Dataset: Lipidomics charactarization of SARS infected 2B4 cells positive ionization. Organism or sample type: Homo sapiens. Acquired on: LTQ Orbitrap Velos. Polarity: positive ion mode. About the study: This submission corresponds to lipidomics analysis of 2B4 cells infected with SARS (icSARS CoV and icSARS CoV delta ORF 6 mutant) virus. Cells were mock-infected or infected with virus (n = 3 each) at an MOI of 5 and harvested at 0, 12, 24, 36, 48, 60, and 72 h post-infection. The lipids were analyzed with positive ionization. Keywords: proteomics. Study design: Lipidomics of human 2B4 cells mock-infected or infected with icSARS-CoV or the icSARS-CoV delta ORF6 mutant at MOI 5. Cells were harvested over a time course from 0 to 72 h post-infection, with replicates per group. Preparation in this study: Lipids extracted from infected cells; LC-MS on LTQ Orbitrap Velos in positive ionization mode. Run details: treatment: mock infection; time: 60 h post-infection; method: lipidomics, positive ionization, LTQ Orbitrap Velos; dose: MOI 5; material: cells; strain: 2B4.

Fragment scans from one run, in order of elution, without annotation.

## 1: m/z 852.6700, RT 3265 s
184.0001; 100
184.9859; 15
186.0090; 3
551.6224; 2
565.6066; 2
577.7416; 1
579.6026; 5
653.5551; 13
667.5407; 4
669.6540; 2
709.7075; 3
710.6760; 4
711.6617; 45
712.4270; 2
720.6388; 2
721.6339; 8
735.6035; 4
768.4011; 2
770.6665; 5
784.6859; 1
792.6302; 6
793.6645; 8
794.6944; 4
797.6165; 2
809.6601; 1
817.8411; 1
834.6063; 3
835.5938; 14

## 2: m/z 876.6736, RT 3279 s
184.0135; 100
184.7744; 2
577.5179; 8
592.6066; 2
603.6039; 4
691.6973; 5
693.6396; 2
734.8054; 1
735.6457; 41
744.6208; 2
745.6889; 11
759.6970; 2
775.5131; 1
817.7206; 2
858.4980; 2
859.7197; 2

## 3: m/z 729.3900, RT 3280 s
184.0961; 9
237.2502; 5
334.4129; 20
335.4048; 22
337.3121; 14
338.3253; 7
340.3536; 23
340.9830; 4
342.0287; 16
343.0453; 13
344.0974; 6
351.3523; 41
352.3189; 61
353.3271; 92
354.3470; 20
355.4303; 14
364.3841; 5
390.3472; 62
391.3510; 58
392.3126; 55
393.2780; 54
566.6513; 4
588.5802; 4
631.5562; 10
669.7383; 11
670.6058; 17
711.7025; 74
712.4004; 100

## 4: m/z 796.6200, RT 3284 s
184.0241; 100
185.0400; 4
186.0198; 1
407.2883; 1
459.2241; 2
523.4681; 2
528.3635; 2
591.6670; 1
613.6034; 4
615.7062; 2
616.6063; 4
633.6642; 1
634.6589; 1
641.6690; 2
654.6281; 1
655.5941; 80
656.5330; 2
736.5923; 8
737.5820; 85
738.6193; 3
753.5487; 15
778.6099; 2
779.5298; 5

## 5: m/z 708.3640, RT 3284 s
106.8895; 1
124.9998; 1
160.0633; 1
163.8738; 1
184.0718; 100
185.0753; 27
186.0759; 13
187.0481; 1
210.9250; 1
265.7075; 1
266.2823; 4
468.9722; 1
584.0405; 1
657.7460; 2
660.0004; 1
679.1939; 1

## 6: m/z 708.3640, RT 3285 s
183.1512; 1
184.0066; 100
184.9869; 28
186.0311; 14
211.0965; 2
266.2346; 4
311.3315; 2
340.1104; 1
341.8957; 2
351.3294; 4
395.3684; 2
397.3073; 7
398.4880; 5
409.3497; 2
452.5449; 2
562.6198; 1
565.5631; 3
566.8713; 4
567.6191; 34
568.3596; 2
582.3243; 1
583.6242; 1
584.5052; 2
652.5694; 2
663.6575; 2
689.8371; 2
690.6127; 9
691.4360; 5

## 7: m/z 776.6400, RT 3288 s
183.9913; 100
184.9941; 24
185.9888; 9
294.2614; 1
385.2364; 20
387.2515; 4
390.2386; 9
392.2538; 53
577.6083; 1
591.5327; 5
633.5959; 3
634.5887; 4
635.5962; 37
652.6187; 12
733.5351; 5
758.5528; 11

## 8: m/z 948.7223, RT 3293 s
369.2813; 1
606.6470; 4
624.6765; 100
625.6447; 3
786.7873; 15
812.6259; 15
816.7144; 2
817.8276; 13
930.7862; 4
931.8160; 10

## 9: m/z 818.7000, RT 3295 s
184.0155; 100
185.0065; 27
186.0075; 15
187.0393; 1
434.3507; 8
550.3427; 1
633.5684; 11
638.7690; 2
677.6042; 3
759.5677; 7
799.7296; 4
800.7422; 9

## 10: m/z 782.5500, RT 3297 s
184.0162; 43
184.7821; 1
294.2657; 1
361.2511; 1
362.2585; 2
363.2723; 13
364.2523; 3
390.2789; 5
391.3156; 28
392.2834; 76
393.2791; 8
394.3419; 3
419.3505; 2
420.3148; 54
421.3236; 10
422.3171; 6
446.3163; 3
577.5801; 1
590.6240; 1
599.5438; 17
602.6070; 18
604.6170; 1
620.6085; 8
627.6127; 4
641.6204; 57
722.6934; 2
723.5334; 100
764.6320; 20

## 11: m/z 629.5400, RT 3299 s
262.2102; 37
263.2110; 20
264.2285; 24
265.2429; 10
267.2006; 3
271.2305; 7
280.2417; 4
281.2090; 2
289.2232; 3
313.2278; 7
341.2731; 58
342.2761; 26
343.2773; 14
345.2505; 15
377.2473; 4
383.2796; 3
384.2901; 3
387.2708; 4
389.3949; 4
412.3862; 2
468.4483; 6
555.6240; 2
573.4314; 3
598.6089; 5
599.6155; 12
610.6312; 46
611.6123; 100
612.6107; 7

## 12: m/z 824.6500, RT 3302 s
184.0271; 40
184.8924; 2
397.3497; 1
551.5773; 1
639.6934; 1
643.7117; 2
644.6731; 2
661.7347; 1
683.6200; 100
684.4052; 3
764.6388; 3
765.5552; 4

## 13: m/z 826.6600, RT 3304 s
183.9996; 50
184.9554; 3
185.9967; 1
627.5646; 40
641.6047; 2
683.6920; 2
684.7096; 5
685.6279; 100
686.2439; 5
725.4973; 1
766.5950; 1
767.5292; 6
768.5580; 1
783.5906; 2
808.7171; 3

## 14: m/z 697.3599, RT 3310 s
209.1768; 1
305.2646; 17
311.3449; 2
323.2815; 100
339.9618; 23
573.5258; 3
599.4199; 1
641.4981; 9
678.6888; 2
679.7404; 24
680.3609; 72

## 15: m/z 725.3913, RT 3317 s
237.1739; 1
333.3062; 24
339.9595; 21
351.3240; 100
362.2798; 1
364.2504; 5
365.2267; 3
666.4864; 2
706.8229; 2
708.2773; 62
709.0264; 1

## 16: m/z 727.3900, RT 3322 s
333.3527; 22
334.3661; 8
335.4070; 14
337.2420; 1
339.9861; 11
341.0018; 6
341.9954; 17
351.3411; 69
352.3768; 35
353.3684; 45
363.3406; 4
364.3119; 12
365.3364; 10
366.3453; 2
367.1879; 1
390.4250; 2
391.2978; 1
586.6198; 6
591.6851; 2
615.3394; 2
629.5747; 3
667.5461; 2
668.6109; 26
670.4758; 1
671.6260; 2
684.4871; 2
710.2887; 100
711.0533; 2

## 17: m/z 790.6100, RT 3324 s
183.9707; 68
184.9430; 10
185.9917; 3
605.5284; 100
606.2009; 4
649.5120; 13
666.6105; 1
731.5748; 3
747.5115; 3
772.6971; 1

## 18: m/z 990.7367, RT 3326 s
422.6965; 21
509.1057; 7
533.1705; 10
611.7751; 14
648.8253; 22
650.6000; 10
664.6765; 21
666.7825; 28
689.5298; 20
691.7358; 10
708.7426; 19
717.8413; 10
828.9099; 26
838.7010; 13
844.6000; 7
852.6181; 9
854.5906; 11
868.4083; 7
870.6768; 45
872.5999; 12
881.3413; 9
900.5954; 7
909.7087; 16
913.7811; 15
930.6281; 13
932.7322; 12
972.7382; 100
973.6519; 38

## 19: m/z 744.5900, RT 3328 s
184.0171; 99
325.2511; 1
339.2682; 6
353.2753; 4
364.2828; 3
367.3071; 2
378.2440; 8
381.3192; 1
392.2677; 13
406.3013; 28
420.3094; 8
480.3486; 2
504.3551; 7
603.5549; 100
604.3411; 1
726.6020; 10

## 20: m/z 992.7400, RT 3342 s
308.0481; 10
309.2014; 11
382.3680; 9
397.2701; 11
529.3652; 9
573.5208; 8
635.7919; 21
649.6951; 9
650.8143; 17
657.5010; 7
668.7420; 11
677.4838; 8
691.8785; 14
692.9368; 12
719.6622; 9
792.2503; 10
830.9073; 6
834.5095; 8
856.6417; 36
886.7106; 12
891.8697; 8
935.7748; 9
944.9629; 8
952.0768; 12
957.8503; 7
965.0523; 10
974.7449; 67
975.8069; 100

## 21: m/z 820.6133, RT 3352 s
184.0235; 100
184.9484; 6
186.1613; 2
361.3400; 3
385.2641; 2
387.3593; 7
434.3398; 29
460.3596; 27
463.2175; 2
508.4088; 1
521.5571; 2
535.5425; 1
547.5348; 2
549.6038; 11
552.3923; 6
563.4940; 1
575.6624; 1
635.6580; 7
640.7819; 2
679.6166; 19
680.6867; 1
719.4978; 1
760.6457; 3
761.5763; 17
762.5251; 2
777.6155; 1
802.6578; 12
803.5984; 4

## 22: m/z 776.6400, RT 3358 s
184.0023; 88
184.9906; 23
185.9938; 9
294.2922; 2
385.2643; 34
386.2144; 1
387.2679; 7
390.2745; 21
391.2628; 1
392.2834; 100
577.6235; 4
591.5710; 25
592.3467; 1
633.6967; 1
634.6233; 2
635.5959; 28
652.6396; 12
653.5813; 1
663.5518; 1
733.5157; 6
758.5753; 18
759.5665; 1

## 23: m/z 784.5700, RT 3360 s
184.0068; 100
184.9997; 3
339.2696; 5
364.3415; 2
367.3531; 4
390.2479; 34
391.2768; 3
392.3041; 5
393.3569; 7
394.3289; 2
395.3340; 12
418.2983; 16
420.2738; 4
421.2960; 6
422.3418; 3
446.3212; 43
599.5090; 4
600.5620; 3
601.5242; 6
603.5854; 3
604.5948; 3
622.6865; 3
630.6796; 2
643.6129; 64
723.5721; 2
724.5240; 18
725.5533; 49
766.6028; 19

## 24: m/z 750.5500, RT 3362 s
184.0302; 47
185.0609; 12
186.0441; 7
266.3163; 3
359.2460; 9
361.3017; 15
364.2608; 100
365.2955; 9
366.3056; 2
386.3640; 3
387.2953; 40
390.2771; 60
391.2245; 2
392.2891; 32
510.3230; 2
608.9103; 1
609.5851; 16
626.5948; 7
707.4792; 4
732.5901; 28
733.4943; 1

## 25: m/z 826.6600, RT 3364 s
184.0267; 100
184.9716; 4
341.3444; 1
504.3834; 2
538.4867; 1
560.5314; 1
627.5607; 48
628.4006; 1
641.5649; 2
643.6327; 2
683.6185; 2
684.6702; 5
685.6426; 63
725.5294; 1
766.6745; 2
767.5667; 4
768.6093; 1
769.6031; 1
770.5437; 2
783.6196; 2
808.6450; 4

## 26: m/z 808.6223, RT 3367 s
184.0075; 12
322.3080; 1
389.3042; 32
392.2858; 11
417.3286; 6
420.3024; 100
420.9513; 6
446.3561; 2
512.3084; 1
625.5363; 3
627.6797; 1
628.6273; 8
630.6594; 1
646.6549; 4
667.6145; 11
749.5418; 16
750.4991; 2
790.6422; 16

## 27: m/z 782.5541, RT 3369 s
184.0024; 38
362.2493; 1
363.2629; 9
390.2806; 3
391.3073; 10
392.2773; 25
393.2620; 5
394.2694; 2
420.3033; 37
421.2780; 4
422.3045; 2
509.4668; 1
537.4230; 1
577.5372; 1
599.5055; 18
602.6067; 12
604.6418; 1
620.5984; 5
627.5505; 3
641.6149; 22
722.6528; 2
723.5281; 100
724.6429; 2
764.6160; 10

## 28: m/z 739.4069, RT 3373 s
247.2429; 1
251.2287; 1
263.2262; 1
265.2230; 3
303.2420; 2
339.9403; 17
347.3279; 28
362.2653; 1
365.3432; 100
378.2535; 4
379.3002; 3
419.3207; 1
475.3558; 2
598.5630; 2
603.6237; 4
614.7088; 2
615.6815; 1
680.5738; 1
683.6071; 3
720.5942; 1
722.2862; 52
722.9872; 1

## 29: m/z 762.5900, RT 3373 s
184.0350; 100
184.9858; 20
185.9916; 7
378.2625; 2
577.5325; 10
621.5642; 2

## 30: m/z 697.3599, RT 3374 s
209.2405; 2
305.2679; 19
311.2530; 2
322.3242; 2
323.2989; 100
339.9797; 25
573.6254; 5
599.5112; 4
641.5001; 12
678.6760; 10
679.7079; 18
680.3452; 79

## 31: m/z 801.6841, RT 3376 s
184.0140; 100
185.0136; 16
186.0047; 2
418.3420; 1
603.5463; 3
617.5143; 2
640.6395; 10
660.6229; 1
661.6237; 11
679.4747; 1
743.5991; 1
759.5485; 6
760.6819; 2
784.6999; 17

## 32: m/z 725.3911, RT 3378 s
237.2739; 1
277.3156; 1
333.3317; 24
340.0041; 21
351.3291; 100
361.2820; 5
362.2657; 6
364.2580; 23
365.2488; 18
600.5898; 2
601.6266; 2
666.5304; 12
669.5979; 5
681.6012; 3
682.6453; 2
707.6166; 16
708.3778; 57

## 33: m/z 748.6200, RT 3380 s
184.0237; 100
184.9995; 5
186.0282; 2
364.2397; 17
385.2606; 7
390.2479; 1
510.4388; 1
563.5349; 1
605.5737; 1
606.5816; 1
607.5803; 13
730.5437; 4

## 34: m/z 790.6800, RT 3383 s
184.0253; 100
185.0083; 15
186.0013; 2
605.5868; 61
649.5367; 8
731.6361; 2
747.5645; 1
772.6841; 9
790.6805; 1

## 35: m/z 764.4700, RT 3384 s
184.0001; 44
184.9885; 12
186.0026; 7
291.3124; 1
292.3185; 1
321.9798; 21
323.0262; 5
378.2963; 6
387.2343; 2
389.3763; 14
390.3997; 41
406.4258; 1
407.4124; 31
408.3931; 100
578.8266; 1
579.5792; 4
605.6192; 1
623.5215; 24
640.6744; 13
705.5164; 2
745.8147; 2
746.7309; 7
747.4401; 37

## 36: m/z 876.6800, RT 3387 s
184.0405; 100
526.4080; 8
577.6096; 32
590.5568; 4
603.5457; 12
605.8452; 2
691.7945; 7
693.6609; 3
735.6663; 25
740.6928; 4
745.7560; 3
817.6593; 8
858.7354; 3
859.8315; 5

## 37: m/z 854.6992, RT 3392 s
183.9956; 54
184.9955; 12
186.0800; 4
470.3682; 2
580.6914; 2
581.5535; 2
655.5734; 14
671.6564; 3
672.6363; 2
674.6766; 18
692.7214; 7
711.7060; 2
712.7006; 4
713.6339; 15
714.6882; 2
731.7516; 4
732.7106; 2
767.5916; 3
769.6851; 2
794.0354; 3
794.6566; 27
795.6122; 56
796.6299; 19
811.6113; 33
812.5990; 14
819.3494; 3
836.7117; 100
837.5800; 11

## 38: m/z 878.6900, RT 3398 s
184.0017; 100
185.0264; 4
186.0319; 1
577.5935; 3
578.6263; 1
579.5544; 3
592.5005; 4
605.6765; 3
695.6489; 3
737.6918; 9
742.6917; 1
747.7145; 3
761.6031; 4
819.5991; 2
860.5602; 1
861.7712; 1

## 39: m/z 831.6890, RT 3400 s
184.0097; 100
184.9843; 5
186.0606; 2
447.3828; 2
646.6800; 1
648.7027; 1
668.6779; 7
669.6821; 46
705.5245; 3
772.6024; 3
773.5455; 3
787.5927; 1
788.6642; 3
789.6691; 2
813.7083; 34
814.4921; 2

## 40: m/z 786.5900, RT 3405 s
184.0508; 100
390.2978; 2
391.2655; 2
392.2899; 2
446.3356; 2
447.3466; 3
448.3416; 2
504.3641; 1
522.3907; 2
624.6552; 11
645.6564; 13
727.5242; 1
768.6844; 2

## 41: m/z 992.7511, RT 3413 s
265.2867; 3
284.7947; 3
309.0763; 4
336.3062; 2
397.4730; 2
415.4213; 2
601.8568; 2
650.9218; 3
668.7473; 100
669.4589; 2
679.3595; 3
691.6315; 3
718.9091; 3
821.5520; 2
830.7296; 61
847.0284; 3
856.6338; 12
857.6649; 3
860.1147; 3
869.2852; 2
887.7212; 4
891.8001; 2
910.6392; 3
911.4955; 2
924.8808; 2
974.7119; 7
975.7841; 11
979.3010; 6

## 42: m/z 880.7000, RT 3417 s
184.0096; 100
184.9818; 27
185.9879; 10
283.0926; 1
488.4915; 1
506.4352; 2
579.6300; 5
593.4846; 3
594.5127; 3
605.5759; 1
607.6501; 2
621.6072; 4
696.8095; 2
697.7453; 2
739.6836; 7
749.7171; 2
793.5134; 3
820.6511; 1
821.6692; 3
837.6635; 2
862.6460; 5
863.5367; 23

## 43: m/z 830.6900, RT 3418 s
184.0167; 100
185.0162; 16
185.9840; 4
446.3497; 2
565.5329; 1
645.6721; 1
647.5950; 1
668.6956; 10
689.6147; 3
771.5642; 5
787.6140; 6
812.8306; 5
830.6974; 2

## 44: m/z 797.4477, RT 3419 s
184.0434; 28
185.0383; 3
423.4464; 69
459.2714; 6
616.6732; 5
617.6609; 3
634.7463; 2
635.6796; 1
655.6479; 2
656.6111; 6
737.5826; 14
738.6075; 9
778.9970; 2
780.4226; 100
781.0813; 4

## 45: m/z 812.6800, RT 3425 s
184.0016; 3
264.2085; 3
265.2267; 2
384.3799; 1
385.3631; 2
618.6812; 1
619.6721; 3
620.6558; 5
627.5709; 11
630.6896; 16
631.6736; 48
632.6497; 100
633.6403; 7
634.6448; 10
648.6683; 7
649.6863; 22
650.6494; 46
651.3010; 2
752.6447; 1
753.5752; 3
756.3908; 1
794.6779; 2

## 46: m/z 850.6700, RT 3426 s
125.1694; 4
178.1509; 3
184.0721; 21
287.0235; 3
310.3758; 3
318.2815; 3
356.2712; 2
636.4727; 3
778.4690; 3
850.6682; 100

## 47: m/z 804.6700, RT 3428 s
183.9815; 100
184.9832; 23
185.9905; 8
385.2358; 5
418.2584; 2
420.2747; 17
605.5455; 24
619.6354; 5
621.5314; 2
663.5703; 4
680.6543; 10
681.7237; 1
745.5423; 7
761.6825; 2
786.6252; 7
787.6141; 1

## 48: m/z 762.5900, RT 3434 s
184.0279; 100
185.0017; 21
186.0117; 9
378.2753; 2
577.5330; 12
620.6223; 1
621.6326; 10
744.6976; 1

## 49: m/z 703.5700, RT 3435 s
184.0526; 100
339.2924; 4
340.2788; 3
364.2633; 15
365.2569; 13
685.5778; 18

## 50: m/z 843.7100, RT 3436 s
184.0069; 100
184.9821; 25
186.0206; 7
459.2480; 3
505.2734; 8
658.6716; 4
680.9247; 2
681.7937; 5
689.7039; 1
703.5832; 1
718.6722; 2
719.7401; 3
783.7539; 1
784.6103; 5
785.6777; 4
824.8601; 6
825.7316; 36
826.5944; 2
843.7212; 3

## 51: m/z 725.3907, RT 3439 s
333.3246; 22
339.9773; 18
351.3411; 100
352.1979; 1
361.2611; 5
362.2823; 8
364.2524; 20
365.2402; 16
584.7116; 1
601.5082; 1
627.6658; 2
666.4898; 13
669.4940; 3
707.4900; 18
708.3643; 57
